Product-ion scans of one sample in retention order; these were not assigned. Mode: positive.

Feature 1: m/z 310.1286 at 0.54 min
ABUNDANT (> 33 %): 85.0286	97.0285	120.0808	127.0391	132.0809	136.0758	147.0765	150.0551	166.0864	182.0813	264.1229	292.1174	310.1315
LESS ABUNDANT (8–33 %): 105.0183	143.0579	149.0211	165.0548	178.0864	246.1122	247.1125	268.1268	293.1169

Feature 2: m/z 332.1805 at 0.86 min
ABUNDANT (> 33 %): 86.0976	102.0564	104.0720	143.1202	144.0678	147.0788	162.0789
LESS ABUNDANT (8–33 %): 84.0456	87.0565	157.1362	171.1158	175.1082	183.1161	201.1270
LOW ABUNDANCE (≤ 8 %): 87.1000	116.0722	130.0521	144.1220	148.0804	162.0572	163.0801	185.0956

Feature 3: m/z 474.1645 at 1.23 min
ABUNDANT (> 33 %): 162.0550	190.0499	345.1309
LESS ABUNDANT (8–33 %): 109.0285	127.0391	163.0588	208.0605	346.1335
LOW ABUNDANCE (≤ 8 %): 85.0293	86.0966	132.0460	191.0560	209.0644	259.1190	302.1299	334.0912	345.0908

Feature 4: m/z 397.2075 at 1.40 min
ABUNDANT (> 33 %): 353.1796	397.2054
LESS ABUNDANT (8–33 %): 86.0966	136.0757	296.1575	354.1827
LOW ABUNDANCE (≤ 8 %): 85.0289	104.0716	110.0715	164.0759	170.0949	183.0756	183.1504	213.1264	269.1649	335.1709	379.2019

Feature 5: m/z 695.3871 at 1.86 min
ABUNDANT (> 33 %): 695.3855
LESS ABUNDANT (8–33 %): 162.0550	498.3048
LOW ABUNDANCE (≤ 8 %): 85.0288	109.0298	127.0402	163.0594	190.0499	191.0549	208.0603	270.0783	288.1702	316.0846	338.2099	352.1097	353.1824	381.2171	388.2016	485.2546	499.3086	582.3111	635.3785

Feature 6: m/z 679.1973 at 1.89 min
ABUNDANT (> 33 %): 162.0550	190.0499
LESS ABUNDANT (8–33 %): 109.0284	163.0583	208.0605	316.0821	334.0922
LOW ABUNDANCE (≤ 8 %): 81.0337	85.0294	97.0285	127.0390	130.0651	176.0728	177.0546	191.0536	209.0669	270.0760	298.0755	352.1028	478.1350

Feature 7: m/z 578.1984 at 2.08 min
ABUNDANT (> 33 %): 203.0815
LESS ABUNDANT (8–33 %): 140.0706	157.0761	204.0851	325.1182	342.1451
LOW ABUNDANCE (≤ 8 %): 130.0651	138.0550	145.0762	150.0549	158.0798	214.0711	343.1487	578.1978

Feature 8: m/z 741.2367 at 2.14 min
ABUNDANT (> 33 %): 124.0394	162.0550	268.0813	601.1668
LESS ABUNDANT (8–33 %): 106.0288	109.0285	127.0393	163.0589	190.0498	208.0603	269.0853	429.1291	430.1320	475.1369	602.1699	619.1773	620.1831
LOW ABUNDANCE (≤ 8 %): 81.0336	85.0294	161.0621	250.0704	583.1517

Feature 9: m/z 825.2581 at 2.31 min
ABUNDANT (> 33 %): 162.0550	190.0499
LESS ABUNDANT (8–33 %): 109.0285	163.0587	208.0606	316.0811	334.0916
LOW ABUNDANCE (≤ 8 %): 127.0389	191.0537	209.0637	262.0712	270.0758	298.0696	352.1031

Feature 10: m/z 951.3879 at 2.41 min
ABUNDANT (> 33 %): 147.0441	162.0550	204.1021
LESS ABUNDANT (8–33 %): 119.0492	148.0474	190.0499	292.2014	438.2390	789.3349	790.3377
LOW ABUNDANCE (≤ 8 %): 109.0296	203.1178	205.1052	208.0606	218.1172	221.1286	274.1913	275.1794	293.2050	439.2420	951.3859

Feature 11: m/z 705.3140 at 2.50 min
ABUNDANT (> 33 %): 146.0601	147.0441	162.0550	204.1021
LESS ABUNDANT (8–33 %): 109.0284	127.0406	148.0476	174.0550	190.0498	192.0656	208.0604	705.3151
LOW ABUNDANCE (≤ 8 %): 147.0656	163.0589	203.1181	205.1086	274.1918	292.2019	318.0977	334.0923	352.1021	559.2794

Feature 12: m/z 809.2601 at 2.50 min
ABUNDANT (> 33 %): 146.0601	162.0550	174.0551	190.0498	192.0655
LESS ABUNDANT (8–33 %): 109.0285	127.0390	147.0637	163.0585	208.0636	254.0809	300.0859	316.0812	318.0976
LOW ABUNDANCE (≤ 8 %): 81.0344	147.0444	175.0585	177.0546	191.0535	270.0766	334.0914	352.1036

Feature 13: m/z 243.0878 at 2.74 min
ABUNDANT (> 33 %): 172.0899	197.0159	198.1886	216.0810
LESS ABUNDANT (8–33 %): 86.0976	146.1197	198.0679	200.0853	215.0269
LOW ABUNDANCE (≤ 8 %): 81.0708	86.0928	99.9504	102.0562	105.0348	120.0822	124.1594	133.1024	137.0977	169.0884	173.0932	217.0819

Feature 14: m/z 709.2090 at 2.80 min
ABUNDANT (> 33 %): 146.0601	174.0551	192.0656
LESS ABUNDANT (8–33 %): 109.0285	127.0406	147.0654	162.0550	177.0546	194.0449	318.0967	336.1074
LOW ABUNDANCE (≤ 8 %): 86.0966	97.0286	120.0458	147.0443	166.0499	175.0606	190.0504	193.0688	207.0653	300.0859	447.3449

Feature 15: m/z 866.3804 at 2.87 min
ABUNDANT (> 33 %): 162.0550	177.0547	207.0653	234.1125
LESS ABUNDANT (8–33 %): 109.0296	145.0286	146.0602	175.0391	178.0583	190.0497	208.0648	235.1165	322.2122	498.2605	690.3249	866.3681
LOW ABUNDANCE (≤ 8 %): 127.0391	147.0443	163.0586	233.1283	304.2005	316.0811

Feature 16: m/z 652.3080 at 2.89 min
ABUNDANT (> 33 %): 608.2806	609.2839	652.3066
LESS ABUNDANT (8–33 %): 162.0550	263.1114	362.1801	590.2709
LOW ABUNDANCE (≤ 8 %): 109.0284	127.0389	146.0599	147.0443	177.0548	190.0491	207.0648	363.1827	397.1846	454.2070	551.2586	591.2741	610.2861

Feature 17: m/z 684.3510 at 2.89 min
ABUNDANT (> 33 %): 147.0441	204.1020	684.3494
LESS ABUNDANT (8–33 %): 148.0475	162.0549	292.2017
LOW ABUNDANCE (≤ 8 %): 109.0286	119.0493	127.0390	190.0497	203.1179	205.1058	207.0657	218.1177	274.1906	438.2368	538.3134

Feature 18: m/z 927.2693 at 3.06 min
ABUNDANT (> 33 %): 146.0600	162.0550	190.0497	207.0652
LESS ABUNDANT (8–33 %): 109.0284	127.0390	147.0441	163.0584	174.0550	175.0391	177.0549	192.0654	208.0645
LOW ABUNDANCE (≤ 8 %): 81.0336	119.0504	145.0304	191.0558	270.0803	315.0907	316.0823	334.0938	352.1094

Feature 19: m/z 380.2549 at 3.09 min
ABUNDANT (> 33 %): 147.0441	235.1439	380.2524
LESS ABUNDANT (8–33 %): 86.0966	130.0881	177.0573	218.1208
LOW ABUNDANCE (≤ 8 %): 86.0928	93.0706	119.0501	120.0818	148.0492	236.1502

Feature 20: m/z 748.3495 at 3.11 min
ABUNDANT (> 33 %): 147.0441	162.0573	177.0546	234.1123
LESS ABUNDANT (8–33 %): 109.0285	119.0505	127.0405	145.0283	146.0602	174.0573	175.0413	190.0499	204.1019	207.0656	208.0646	292.2065	468.2495	602.3085	748.3480
LOW ABUNDANCE (≤ 8 %): 81.0345	178.0604	603.3243

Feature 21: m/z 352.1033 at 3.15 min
ABUNDANT (> 33 %): 162.0550
LESS ABUNDANT (8–33 %): 163.0585	190.0499	208.0603
LOW ABUNDANCE (≤ 8 %): 99.0449	109.0297	127.0404	230.1407

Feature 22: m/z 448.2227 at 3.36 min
ABUNDANT (> 33 %): 448.2228
LOW ABUNDANCE (≤ 8 %): 81.9078	110.0723	120.0817	136.0772	155.0829	159.0927	160.0777	177.0578	202.0856	300.8094	311.2260	357.1729

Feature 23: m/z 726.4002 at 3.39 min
ABUNDANT (> 33 %): 147.0441	204.1021
LESS ABUNDANT (8–33 %): 146.0601	162.0552	177.0573	726.3979
LOW ABUNDANCE (≤ 8 %): 119.0505	127.0394	148.0491	187.1096	190.0526	203.1210	205.1079	207.0684	208.0621	274.1964	292.2060	438.2498	580.3696

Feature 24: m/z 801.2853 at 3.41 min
ABUNDANT (> 33 %): 146.0601	162.0551	177.0547	190.0500	207.0654	463.1838	801.2906
LESS ABUNDANT (8–33 %): 109.0298	127.0406	145.0305	147.0461	163.0604	174.0574	175.0390	178.0604	192.0677	208.0649	285.0795	464.1866
LOW ABUNDANCE (≤ 8 %): 119.0501	209.0667	316.0847

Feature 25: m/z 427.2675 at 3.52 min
ABUNDANT (> 33 %): 427.2665
LOW ABUNDANCE (≤ 8 %): 116.0705

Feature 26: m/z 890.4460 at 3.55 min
ABUNDANT (> 33 %): 162.0552	177.0546	213.1272	234.1122
LESS ABUNDANT (8–33 %): 109.0294	127.0404	145.0303	146.0602	175.0413	178.0605	190.0523	207.0681	214.1340	304.2071	322.2134	498.2590	696.3998	872.4374	873.4378
LOW ABUNDANCE (≤ 8 %): 147.0453	235.1192	499.2698

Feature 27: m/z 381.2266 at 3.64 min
ABUNDANT (> 33 %): 381.2248
LOW ABUNDANCE (≤ 8 %): 81.0705	83.0497	115.0400	120.0819	148.9716	177.0565	181.1547	363.2184	364.2220

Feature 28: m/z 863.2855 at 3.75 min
ABUNDANT (> 33 %): 130.0652	175.0391	207.0652
LESS ABUNDANT (8–33 %): 117.0924	119.0505	127.0405	147.0442	162.0551	208.0701
LOW ABUNDANCE (≤ 8 %): 109.0299	146.0619	172.0781	176.0442	177.0571

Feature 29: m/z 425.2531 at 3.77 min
ABUNDANT (> 33 %): 425.2514
LESS ABUNDANT (8–33 %): 86.0972	245.0509	267.0676	285.0827	338.3051	349.1516	409.3865
LOW ABUNDANCE (≤ 8 %): 82.0312	112.9621	177.0573	220.9361	229.0554	232.9307	250.9407	268.0733	325.1660	338.0285	367.1606	379.0469	380.6708	385.1731

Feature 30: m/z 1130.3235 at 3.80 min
ABUNDANT (> 33 %): 109.0285	124.0393	127.0406	162.0550	177.0547	268.0816	444.1295
LESS ABUNDANT (8–33 %): 81.0337	97.0294	106.0300	145.0284	146.0620	169.0520	174.0570	178.0605	190.0502	207.0653	250.0749	445.1405
LOW ABUNDANCE (≤ 8 %): 151.0770	208.0627	269.0860

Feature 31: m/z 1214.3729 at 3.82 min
ABUNDANT (> 33 %): 162.0550	177.0546	190.0498	207.0652
LESS ABUNDANT (8–33 %): 109.0285	127.0390	130.0665	145.0286	146.0601	175.0390	208.0640	334.0912
LOW ABUNDANCE (≤ 8 %): 81.0343	119.0502	147.0455	163.0603	169.0519	174.0576	178.0608	191.0542	352.1072	447.3530

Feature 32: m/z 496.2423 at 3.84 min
ABUNDANT (> 33 %): 496.2417
LESS ABUNDANT (8–33 %): 452.2156
LOW ABUNDANCE (≤ 8 %): 81.9303	130.0663	146.0614	177.0569	179.7810	303.2985	315.1700	331.0853	453.2236	473.8723	478.2404

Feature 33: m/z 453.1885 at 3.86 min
ABUNDANT (> 33 %): 453.1880
LESS ABUNDANT (8–33 %): 413.2663
LOW ABUNDANCE (≤ 8 %): 86.0969	116.9985	117.0067	146.8917	279.1721	282.0207	306.2982	414.2304	423.7884

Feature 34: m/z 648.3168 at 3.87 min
ABUNDANT (> 33 %): 285.1256	501.2625	502.2666
LESS ABUNDANT (8–33 %): 76.0217	109.1023	116.0176	125.0974	144.0130	162.0218	173.1195	177.0349	179.0484	212.1135	231.0432	233.0592	291.1949	337.1883	348.2008	380.2247	381.2191	483.2513	573.2823

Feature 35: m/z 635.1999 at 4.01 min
ABUNDANT (> 33 %): 635.2004
LESS ABUNDANT (8–33 %): 145.0300	177.0549
LOW ABUNDANCE (≤ 8 %): 86.0976	100.9597	109.0295	117.0345	140.0688	159.0764	207.0676	298.9274	472.2939

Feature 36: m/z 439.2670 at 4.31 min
ABUNDANT (> 33 %): 439.2666
LOW ABUNDANCE (≤ 8 %): 81.0706	90.9777	95.0864	98.1107	107.0866	107.9186	109.1024	110.0724	147.0462	149.1343	150.0942	165.0918	169.9732	176.8334	229.1458	281.0863	349.1491	416.8233

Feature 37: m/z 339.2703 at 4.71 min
ABUNDANT (> 33 %): 339.2702
LOW ABUNDANCE (≤ 8 %): 95.0861

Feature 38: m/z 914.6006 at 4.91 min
ABUNDANT (> 33 %): 318.3000
LESS ABUNDANT (8–33 %): 282.2786	300.2890	319.3033
LOW ABUNDANCE (≤ 8 %): 301.2927

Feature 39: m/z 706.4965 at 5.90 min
ABUNDANT (> 33 %): 383.1407	439.2032	495.2659	551.3283	607.3912	663.4538
LESS ABUNDANT (8–33 %): 327.0777	440.2067	496.2689	552.3317	576.5067	608.3945	664.4572
LOW ABUNDANCE (≤ 8 %): 384.1443	577.5123	609.3979

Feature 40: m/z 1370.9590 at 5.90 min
ABUNDANT (> 33 %): 439.2032	495.2659	496.2690	551.3284	607.3912	663.4540
LESS ABUNDANT (8–33 %): 383.1406	440.2067	552.3315	608.3950	664.4573
LOW ABUNDANCE (≤ 8 %): 81.0700	327.0779	384.1446	497.2713	573.4890	575.5030	665.4612	708.5123	709.5146

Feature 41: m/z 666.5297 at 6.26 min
ABUNDANT (> 33 %): 79.0553	81.0710	83.0867	93.0712	95.0868	97.1026	107.0870	109.1028	119.0873	121.1029	125.0980	133.1033	227.1324	277.2161	337.2741	351.2535
LESS ABUNDANT (8–33 %): 91.0555	105.0713	135.1188	173.1198	229.1473	447.3471

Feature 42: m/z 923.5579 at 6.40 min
ABUNDANT (> 33 %): 537.2255	538.2304	645.2678
LESS ABUNDANT (8–33 %): 613.2415	646.2700	923.5616
LOW ABUNDANCE (≤ 8 %): 277.2188	539.2441	614.2544

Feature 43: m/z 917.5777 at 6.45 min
ABUNDANT (> 33 %): 465.2287	503.2445	504.2472	521.2548	552.2723	565.2441	566.2476	579.2597	580.2644	607.2537	639.2817	640.2869	885.5506	917.5756
LESS ABUNDANT (8–33 %): 466.2336	480.2528	491.2066	522.2568	547.2313	606.2485	608.2592	886.5576

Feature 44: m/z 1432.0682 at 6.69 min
ABUNDANT (> 33 %): 533.2546	534.2582	593.2750	594.2785	871.5715	872.5762
LESS ABUNDANT (8–33 %): 592.2678	873.5779
LOW ABUNDANCE (≤ 8 %): 459.2276	460.2339	461.2380	535.2734	595.2925

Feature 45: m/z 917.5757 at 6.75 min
ABUNDANT (> 33 %): 503.2441	504.2472	565.2446	579.2598	580.2646	607.2546	639.2818	885.5514	886.5556
LESS ABUNDANT (8–33 %): 321.1670	465.2291	477.2663	480.2513	521.2531	547.2333	548.2366	552.2740	566.2490	606.2461	608.2590	640.2859	917.5725

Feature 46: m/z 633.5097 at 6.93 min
ABUNDANT (> 33 %): 349.2354	633.5063
LESS ABUNDANT (8–33 %): 249.1457	350.2379
LOW ABUNDANCE (≤ 8 %): 81.0706	93.0707	95.0866	109.1020	121.1022	250.1539	277.2206	351.2465	379.2523

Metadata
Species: Zea mays
Instrument: Q-Exactive
Preparation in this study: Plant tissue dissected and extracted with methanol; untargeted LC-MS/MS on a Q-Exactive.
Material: corn plant tissue
Treatment: untreated control
Extract: methanol
Data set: Corn-Bacillus Interaction V
MassIVE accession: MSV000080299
